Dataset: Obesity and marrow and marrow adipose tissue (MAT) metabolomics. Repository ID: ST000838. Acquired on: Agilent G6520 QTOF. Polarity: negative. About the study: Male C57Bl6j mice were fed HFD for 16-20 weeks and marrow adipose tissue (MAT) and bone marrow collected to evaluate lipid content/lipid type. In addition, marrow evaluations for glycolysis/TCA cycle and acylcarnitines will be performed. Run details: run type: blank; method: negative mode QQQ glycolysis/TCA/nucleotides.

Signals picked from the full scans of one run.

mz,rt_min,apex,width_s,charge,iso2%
514.305,27.84,4.4e2,9,-,-
130.087,27.84,4.1e2,13,-,-
291.088,27.84,3.6e2,9,-,-
395.872,27.84,3.3e2,13,-,-
637.345,27.85,7.0e2,10,-,-
449.291,27.85,6.8e2,14,-,-
697.352,27.85,5.1e2,47,-,-
546.313,27.85,4.2e2,20,-,-
280.987,27.87,8.2e2,21,-,-
314.906,27.87,7.2e2,17,-,-
259.925,27.87,7.0e2,12,-,-
446.239,27.87,6.6e2,49,-,-
397.864,27.87,6.2e2,12,-,-
265.147,27.87,6.0e2,10,-,-
293.179,27.87,5.4e2,52,-,-
372.871,27.87,5.0e2,7,-,-
665.332,27.87,4.8e2,59,-,-
435.286,27.87,3.8e2,17,-,-
136.893,27.87,3.4e2,19,-,-
330.975,27.89,7.0e2,9,-,-
663.342,27.89,6.9e2,74,-,-
729.364,27.89,4.4e2,26,-,-
282.252,27.89,3.8e2,18,-,-
180.990,27.90,7.3e2,57,-,-
504.294,27.90,7.2e2,11,-,-
261.057,27.90,6.5e2,12,-,-
257.930,27.90,5.9e2,8,-,-
248.048,27.90,5.4e2,21,-,-
456.830,27.90,3.6e2,12,-,-
434.298,27.92,6.2e2,24,-,-
474.263,27.92,5.1e2,5,-,-
432.266,27.92,3.6e2,13,-,-
119.034,27.94,5.3e2,9,-,-
681.353,27.94,4.0e2,13,-,-
211.932,27.94,3.6e2,10,-,-
173.077,27.94,3.3e2,9,-,-
294.888,27.95,7.8e2,12,-,-
472.249,27.95,7.4e2,37,-,-
249.976,27.95,5.8e2,19,-,-
475.280,27.95,5.0e2,12,-,-
164.834,27.95,5.0e2,16,-,-
579.331,27.95,4.3e2,11,-,-
673.343,27.95,4.2e2,28,-,-
661.378,27.95,3.9e2,6,-,-
490.281,27.97,7.6e2,55,-,-
517.282,27.97,7.3e2,51,-,-
491.273,27.97,6.2e2,8,-,-
416.267,27.97,5.0e2,6,-,-
420.225,27.97,4.6e2,11,-,-
326.026,27.97,4.5e2,20,-,-
581.352,27.97,3.8e2,6,-,-
530.320,27.99,8.0e2,50,-,-
265.150,27.99,7.1e2,49,-,-
505.275,27.99,6.2e2,9,-,-
531.301,27.99,5.5e2,44,-,-
372.866,27.99,4.3e2,18,-,-
444.863,28.00,4.1e2,5,-,-
136.936,28.02,7.4e2,28,-,-
517.274,28.02,6.6e2,10,-,-
276.934,28.02,6.3e2,28,-,-
119.030,28.02,4.9e2,15,-,-
269.249,28.02,4.0e2,8,-,-
371.869,28.04,8.2e2,30,-,-
325.188,28.04,7.1e2,5,-,-
274.052,28.04,7.1e2,19,-,-
130.993,28.04,6.3e2,21,-,-
502.269,28.04,5.8e2,9,-,-
637.335,28.04,5.3e2,9,-,-
250.983,28.04,4.5e2,10,-,-
372.868,28.05,5.9e2,58,-,-
261.059,28.05,4.6e2,8,-,-
257.928,28.07,8.0e2,14,-,-
329.092,28.07,6.4e2,29,-,-
270.904,28.07,5.2e2,9,-,-
471.265,28.07,4.4e2,5,-,-
408.282,28.07,4.2e2,5,-,-
401.199,28.07,3.9e2,5,-,-
505.282,28.09,6.9e2,25,-,-
338.896,28.09,6.6e2,30,-,-
347.087,28.09,6.6e2,8,-,-
397.868,28.09,6.5e2,29,-,-
348.875,28.09,5.7e2,39,-,-
341.030,28.09,5.7e2,12,-,-
395.868,28.09,4.9e2,13,-,-
306.075,28.09,4.9e2,19,-,-
546.318,28.09,4.6e2,7,-,-
235.925,28.09,4.4e2,26,-,-
211.931,28.09,3.9e2,9,-,-
699.352,28.09,3.9e2,31,-,-
368.886,28.09,3.6e2,26,-,-
473.271,28.10,7.9e2,46,-,-
504.295,28.10,6.0e2,6,-,-
440.873,28.10,5.6e2,32,-,-
534.810,28.10,5.2e2,81,-,-
156.946,28.10,3.6e2,10,-,-
313.909,28.12,6.7e2,28,-,-
367.887,28.12,6.2e2,18,-,-
180.994,28.12,5.3e2,7,-,-
543.294,28.12,5.2e2,12,-,-
214.914,28.12,4.7e2,30,-,-
